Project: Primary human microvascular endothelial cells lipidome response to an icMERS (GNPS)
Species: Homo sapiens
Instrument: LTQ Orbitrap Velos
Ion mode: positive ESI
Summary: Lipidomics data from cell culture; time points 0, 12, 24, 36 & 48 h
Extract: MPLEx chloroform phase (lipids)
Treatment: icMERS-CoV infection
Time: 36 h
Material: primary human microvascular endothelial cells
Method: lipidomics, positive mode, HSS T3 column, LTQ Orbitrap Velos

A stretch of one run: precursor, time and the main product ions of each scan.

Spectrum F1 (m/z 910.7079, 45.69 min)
dominant (>50%) at m/z 283.0179.
intermediate (15-50%) at m/z 284.0212.
minor (<15%) at m/z 255.2314, 265.0078, 283.2634, 341.3045, 342.3078, 628.5346, 650.5178.

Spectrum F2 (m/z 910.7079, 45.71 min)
dominant (>50%) at m/z 650.6165, 651.6240.
intermediate (15-50%) at m/z 283.0094, 649.5928.
minor (<15%) at m/z 284.0725, 627.5472, 628.6296, 629.7242, 892.8104, 910.6965.

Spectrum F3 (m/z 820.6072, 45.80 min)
dominant (>50%) at m/z 227.1783, 255.2213.
intermediate (15-50%) at m/z 803.6414.
minor (<15%) at m/z 283.2086, 802.5795.

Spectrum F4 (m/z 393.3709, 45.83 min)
dominant (>50%) at m/z 109.1007, 123.1164, 137.1320, 183.1375, 375.3605, 393.3736.
intermediate (15-50%) at m/z 95.0849, 97.1006, 111.1163, 151.1476.

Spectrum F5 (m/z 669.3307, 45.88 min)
dominant (>50%) at m/z 295.2607, 651.7437, 652.3898.
intermediate (15-50%) at m/z 308.1917, 309.2892, 340.1108, 361.3242, 362.3478, 613.4825, 650.9910.

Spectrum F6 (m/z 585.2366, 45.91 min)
dominant (>50%) at m/z 255.2312, 529.3416.
intermediate (15-50%) at m/z 211.2058, 473.2814, 567.4617.
minor (<15%) at m/z 188.9729, 244.0503, 246.2305, 335.4086, 341.3585.

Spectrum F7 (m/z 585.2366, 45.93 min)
dominant (>50%) at m/z 529.3704, 567.5583, 568.2913.
intermediate (15-50%) at m/z 211.2293, 255.2594, 472.4661, 566.7114.
minor (<15%) at m/z 340.2969, 445.4724, 473.3682.

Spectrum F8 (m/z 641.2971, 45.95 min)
dominant (>50%) at m/z 267.2730, 517.3945, 585.2469, 623.6768, 624.4303.
intermediate (15-50%) at m/z 314.3909, 328.4042, 340.0253, 495.4826.
minor (<15%) at m/z 622.7701.

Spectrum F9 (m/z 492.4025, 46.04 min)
dominant (>50%) at m/z 448.3936.
intermediate (15-50%) at m/z 447.4564, 475.4976.

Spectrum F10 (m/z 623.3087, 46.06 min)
dominant (>50%) at m/z 267.2670, 606.3505.
intermediate (15-50%) at m/z 322.0092, 567.3188, 605.7408.
minor (<15%) at m/z 511.3157, 563.5898, 604.5826.

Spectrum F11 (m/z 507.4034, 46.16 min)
dominant (>50%) at m/z 489.4704.
minor (<15%) at m/z 329.3998, 433.4416, 447.4364, 448.3510, 451.3006, 461.4721, 462.4043, 471.4088, 490.4818.

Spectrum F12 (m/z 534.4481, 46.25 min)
dominant (>50%) at m/z 516.5747, 517.4564.
intermediate (15-50%) at m/z 227.2624.
minor (<15%) at m/z 171.1911, 199.2318, 447.3558, 478.3590, 479.2777, 498.5133, 499.3786.
